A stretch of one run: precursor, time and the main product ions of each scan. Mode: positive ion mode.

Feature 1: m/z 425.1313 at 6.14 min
peaks <- data.frame(moz = c(139.0757, 149.9408, 211.1693, 212.1727, 213.1487, 213.1750, 217.1588, 232.1823, 250.9998, 252.0446, 258.0189, 284.0335, 292.0037, 308.0343, 310.0142, 323.9921, 326.0450, 328.0438, 340.0250, 349.0612, 384.1038, 402.1140),
  ab = c(7, 10, 25, 27, 83, 16, 9, 13, 9, 17, 13, 13, 10, 18, 25, 9, 100, 13, 20, 13, 12, 66))

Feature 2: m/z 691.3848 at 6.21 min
peaks <- data.frame(moz = c(163.0728, 177.0884, 207.0990, 239.1246, 253.1410, 269.1352, 283.1514, 301.1620),
  ab = c(5, 100, 93, 4, 10, 5, 69, 16))

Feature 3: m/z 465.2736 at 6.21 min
peaks <- data.frame(moz = c(135.0553, 147.0557, 161.0711, 163.0731, 163.1234, 175.0867, 177.0889, 189.1025, 206.1294, 207.0986, 208.8835, 226.8931, 260.1758, 274.1914, 306.1814, 320.1967, 419.2654, 465.2719),
  ab = c(4, 5, 4, 5, 5, 29, 10, 29, 3, 4, 4, 3, 45, 24, 100, 53, 24, 17))

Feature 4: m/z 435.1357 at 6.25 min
peaks <- data.frame(moz = c(172.9532, 174.9695, 190.9637, 200.9483, 218.9587, 235.0780, 235.9769, 238.0287, 253.9873, 256.0389, 277.0168, 279.0681, 292.0395, 294.0915, 297.0787, 310.0502, 312.1015, 337.0371, 338.0450, 356.0553, 394.1076, 412.1189),
  ab = c(12, 10, 14, 15, 34, 14, 16, 18, 32, 18, 16, 100, 38, 35, 29, 31, 25, 13, 34, 16, 96, 32))

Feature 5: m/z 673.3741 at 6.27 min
peaks <- data.frame(moz = c(177.0885, 207.0991, 253.1408, 283.1515, 301.1621),
  ab = c(100, 78, 5, 42, 7))

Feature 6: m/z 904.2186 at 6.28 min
peaks <- data.frame(moz = c(177.0884, 207.0991, 253.1413, 269.1361, 283.1513, 287.1021, 301.1623, 329.1939, 359.2041, 377.2144, 597.3207),
  ab = c(91, 100, 7, 4, 69, 10, 14, 4, 11, 18, 3))

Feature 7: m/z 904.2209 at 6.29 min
peaks <- data.frame(moz = c(100.0157, 177.0885, 181.8268, 207.0989, 253.1408, 273.0873, 283.1516, 301.1610, 309.8133, 359.2033, 377.2143, 627.2773, 706.5435),
  ab = c(4, 90, 4, 100, 8, 5, 70, 11, 4, 8, 16, 4, 4))

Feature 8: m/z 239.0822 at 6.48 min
peaks <- data.frame(moz = c(94.0293, 98.0604, 118.0654, 170.1374, 197.1287, 198.1322, 239.0818),
  ab = c(9, 3, 4, 6, 25, 100, 41))

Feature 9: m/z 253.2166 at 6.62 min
peaks <- data.frame(moz = c(81.0706, 86.0971, 87.1004, 95.0862, 98.0606, 184.1530, 211.1444, 212.1478, 235.1331),
  ab = c(3, 17, 9, 3, 3, 4, 20, 100, 6))

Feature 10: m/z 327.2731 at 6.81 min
peaks <- data.frame(moz = c(77.0060, 81.0704, 89.0601, 95.0165, 95.0861, 97.1017, 98.9846, 118.0324, 327.2710),
  ab = c(31, 4, 4, 100, 4, 5, 5, 12, 29))

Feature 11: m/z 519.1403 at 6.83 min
peaks <- data.frame(moz = c(91.0580, 149.0450, 167.0556, 225.0430, 239.0946, 281.0510, 283.0305, 299.0620, 344.9768, 359.0274, 415.0386),
  ab = c(15, 16, 39, 7, 6, 10, 11, 100, 21, 9, 8))

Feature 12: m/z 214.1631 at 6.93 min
peaks <- data.frame(moz = c(86.0970, 87.1003, 90.9038, 131.9300, 141.1470, 149.9405, 167.9510, 168.1384, 169.1421, 172.9565, 186.1686, 214.1637),
  ab = c(5, 3, 15, 60, 5, 100, 5, 5, 4, 21, 4, 12))

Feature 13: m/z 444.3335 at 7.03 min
peaks <- data.frame(moz = c(76.9716, 102.0068, 123.0808, 195.0654, 213.0759, 269.1392, 280.0932, 285.1828, 299.1973, 309.1044, 325.2008, 334.8081, 361.7954, 444.3384),
  ab = c(3, 3, 30, 60, 4, 14, 3, 12, 4, 3, 16, 7, 4, 100))

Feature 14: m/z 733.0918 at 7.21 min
peaks <- data.frame(moz = c(76.8766, 90.0381, 267.1590, 338.8004, 356.8109, 366.7956, 383.6877, 384.8065, 407.8208, 438.7802, 456.7928, 479.8066, 728.5269),
  ab = c(3, 3, 3, 6, 23, 23, 3, 66, 8, 100, 18, 14, 3))

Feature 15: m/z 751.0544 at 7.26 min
peaks <- data.frame(moz = c(308.8073, 314.8176, 318.7923, 325.8109, 326.8174, 336.8030, 355.7143, 359.8188, 363.7899, 381.8000, 408.7878, 426.7982, 444.8086, 449.8166, 489.8022, 572.0042, 574.0252, 664.0175, 682.0328, 700.0404, 705.0451, 723.0500),
  ab = c(32, 4, 88, 4, 8, 88, 4, 13, 23, 27, 60, 100, 7, 14, 6, 5, 5, 7, 50, 33, 6, 5))

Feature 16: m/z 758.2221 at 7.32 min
peaks <- data.frame(moz = c(91.0578, 149.0455, 167.0557, 221.0838, 225.0435, 225.0637, 239.0948, 266.1232, 281.0504, 283.0317, 285.0097, 299.0615, 321.1244, 344.9761, 355.0692, 359.0293, 415.0365, 425.0893, 429.0877, 503.1070, 539.3672),
  ab = c(25, 18, 30, 10, 22, 3, 29, 4, 14, 6, 9, 100, 4, 16, 11, 43, 11, 4, 10, 9, 3))

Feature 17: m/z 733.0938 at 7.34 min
peaks <- data.frame(moz = c(158.1357, 244.1934, 250.7265, 338.7991, 356.8098, 366.7971, 374.7361, 384.8058, 393.7810, 402.8155, 407.8210, 411.7931, 438.7802, 456.7897, 479.8058),
  ab = c(4, 3, 3, 8, 16, 22, 3, 76, 4, 5, 5, 5, 100, 21, 14))

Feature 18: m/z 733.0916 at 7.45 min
peaks <- data.frame(moz = c(76.8736, 76.8809, 328.8175, 338.7993, 356.8120, 366.7950, 384.7595, 384.8064, 407.8196, 438.7801, 456.7911, 479.8068, 555.6074, 570.1393, 591.5328, 696.6355),
  ab = c(4, 5, 3, 8, 18, 21, 6, 79, 6, 100, 21, 11, 4, 3, 4, 3))

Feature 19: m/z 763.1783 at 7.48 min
peaks <- data.frame(moz = c(76.8748, 96.0912, 124.9696, 349.0719, 488.2791, 763.1783),
  ab = c(8, 5, 7, 6, 6, 100))

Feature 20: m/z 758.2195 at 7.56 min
peaks <- data.frame(moz = c(91.0580, 149.0446, 167.0556, 221.0841, 225.0431, 239.0955, 281.0510, 283.0309, 285.0093, 299.0620, 324.9884, 344.9765, 355.0691, 359.0285, 415.0374, 429.0904, 503.1087),
  ab = c(27, 12, 35, 7, 19, 26, 10, 5, 12, 100, 3, 15, 13, 38, 13, 11, 6))

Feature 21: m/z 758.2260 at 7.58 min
peaks <- data.frame(moz = c(91.0580, 149.0452, 167.0556, 221.0848, 225.0428, 227.0223, 239.0952, 281.0509, 283.0289, 285.0095, 299.0620, 342.9983, 344.9767, 355.0695, 359.0285, 415.0372, 429.0896, 503.1097),
  ab = c(26, 13, 34, 7, 20, 5, 25, 11, 3, 10, 100, 4, 13, 13, 38, 12, 11, 8))

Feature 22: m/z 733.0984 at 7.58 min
peaks <- data.frame(moz = c(338.8025, 356.8120, 366.7950, 384.8062, 393.7849, 407.8203, 411.7947, 438.7804, 456.7915, 479.8061),
  ab = c(8, 18, 25, 76, 4, 4, 3, 100, 22, 14))

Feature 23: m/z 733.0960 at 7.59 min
peaks <- data.frame(moz = c(328.8177, 338.8000, 356.8119, 366.7964, 384.8062, 407.8206, 438.7805, 456.7924, 479.8053, 591.5268, 592.5434),
  ab = c(4, 9, 22, 21, 73, 6, 100, 20, 11, 4, 3))

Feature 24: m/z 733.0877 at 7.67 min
peaks <- data.frame(moz = c(308.8097, 318.7944, 336.8016, 338.7994, 356.8120, 363.7897, 366.7957, 374.8266, 381.7989, 384.8068, 407.8216, 408.7879, 426.7990, 438.7809, 449.8151, 456.7894, 479.8068, 591.5333),
  ab = c(8, 14, 15, 7, 19, 8, 19, 3, 4, 72, 4, 11, 16, 100, 5, 18, 9, 4))

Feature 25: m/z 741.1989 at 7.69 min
peaks <- data.frame(moz = c(86.0149, 91.0581, 149.0453, 167.0555, 221.0850, 225.0428, 235.8771, 239.0948, 281.0520, 283.0323, 285.0084, 299.0619, 342.9991, 344.9763, 355.0690, 359.0281, 415.0347, 429.0892),
  ab = c(4, 30, 15, 35, 6, 12, 4, 18, 12, 5, 6, 100, 7, 16, 6, 35, 13, 7))

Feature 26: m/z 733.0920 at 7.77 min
peaks <- data.frame(moz = c(95.0863, 338.8001, 356.8112, 366.7964, 374.8201, 384.8065, 393.7820, 407.8219, 438.7811, 456.7899, 479.8071, 591.5356),
  ab = c(4, 7, 20, 23, 3, 68, 4, 6, 100, 15, 12, 3))

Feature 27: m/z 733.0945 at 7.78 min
peaks <- data.frame(moz = c(284.8821, 338.8004, 356.8120, 363.7914, 366.7958, 384.8063, 407.8219, 411.7950, 431.7844, 438.7804, 456.7926, 479.8073, 591.5345, 592.5360),
  ab = c(3, 5, 19, 5, 19, 72, 4, 4, 3, 100, 22, 12, 4, 4))

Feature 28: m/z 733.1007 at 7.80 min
peaks <- data.frame(moz = c(76.8782, 338.8029, 356.8110, 366.7953, 369.7831, 384.8065, 407.8234, 411.7938, 438.7807, 456.7914, 479.8074, 591.5336),
  ab = c(3, 7, 21, 20, 3, 74, 6, 5, 100, 19, 8, 3))

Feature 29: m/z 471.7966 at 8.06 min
peaks <- data.frame(moz = c(89.0240, 92.0984, 135.0293, 316.1591, 431.3529),
  ab = c(100, 7, 26, 7, 8))

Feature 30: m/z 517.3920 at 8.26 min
peaks <- data.frame(moz = c(197.0130, 198.9910, 210.9906, 213.0082, 214.9852, 225.0444, 229.0019, 230.9811, 232.9963, 239.0588, 247.0134, 248.9923, 255.0539, 257.0338, 306.8978, 492.8778, 517.3927),
  ab = c(14, 6, 5, 15, 36, 7, 100, 15, 8, 14, 21, 6, 13, 25, 6, 7, 68))

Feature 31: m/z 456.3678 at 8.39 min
peaks <- data.frame(moz = c(116.0713, 153.0036, 155.0193, 171.0141, 173.0928, 179.0556, 194.0312, 197.0662, 220.0827, 286.1404, 391.3069, 433.3535),
  ab = c(4, 17, 19, 100, 3, 7, 4, 45, 3, 8, 5, 26))

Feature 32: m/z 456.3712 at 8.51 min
peaks <- data.frame(moz = c(116.0709, 137.0083, 153.0036, 155.0190, 171.0141, 173.0921, 179.0559, 194.0300, 197.0662, 286.1413, 391.3045, 433.3532),
  ab = c(4, 3, 20, 18, 100, 3, 9, 5, 43, 5, 4, 26))

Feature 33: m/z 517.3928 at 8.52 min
peaks <- data.frame(moz = c(111.0202, 197.0110, 198.9912, 213.0063, 214.9867, 224.1005, 225.0431, 229.0014, 232.9964, 239.0591, 247.0124, 255.0530, 257.0327, 348.9487, 358.3162, 361.2722, 425.1078, 449.4798, 517.3925),
  ab = c(6, 11, 14, 21, 47, 7, 11, 100, 15, 12, 18, 17, 18, 6, 7, 7, 8, 6, 84))

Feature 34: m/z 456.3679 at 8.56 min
peaks <- data.frame(moz = c(116.0708, 153.0035, 155.0193, 171.0141, 173.0925, 179.0556, 194.0305, 197.0661, 286.1395, 391.3045, 433.3531),
  ab = c(4, 20, 23, 100, 4, 9, 4, 48, 6, 5, 30))

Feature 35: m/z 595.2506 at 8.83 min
peaks <- data.frame(moz = c(86.0608, 508.2151, 516.1871, 518.2029, 536.2120, 554.2239, 595.2496),
  ab = c(3, 4, 4, 100, 42, 38, 3))

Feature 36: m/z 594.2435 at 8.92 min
peaks <- data.frame(moz = c(354.0478, 355.0548, 410.1095, 424.0886, 491.1793, 492.1882, 502.1680, 505.1929, 507.2111, 517.1967, 520.1818, 533.1890, 534.1942, 535.2056, 553.2169, 576.2316),
  ab = c(5, 7, 9, 4, 7, 13, 4, 7, 35, 30, 4, 3, 3, 100, 30, 4))

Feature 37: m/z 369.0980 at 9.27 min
peaks <- data.frame(moz = c(84.9604, 210.0090, 226.0045, 228.0193, 253.9986, 263.8120, 272.0096, 281.8231, 286.8305, 299.8344, 304.8384, 305.0370, 328.0733, 346.0830),
  ab = c(20, 12, 7, 6, 100, 8, 11, 28, 5, 5, 5, 9, 10, 5))

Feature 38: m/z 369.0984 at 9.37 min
peaks <- data.frame(moz = c(84.9604, 152.0587, 210.0081, 226.0046, 228.0194, 253.9987, 263.8130, 272.0091, 281.8225, 286.8324, 305.0368, 328.0724, 346.0829),
  ab = c(13, 4, 9, 8, 4, 100, 7, 13, 19, 4, 7, 13, 7))

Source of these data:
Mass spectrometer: Q Exactive
Sample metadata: extract: PPL SPE, not acidified; method: native ESI with post-column iron addition; medium: iron-supplemented medium; run type: medium control
Title: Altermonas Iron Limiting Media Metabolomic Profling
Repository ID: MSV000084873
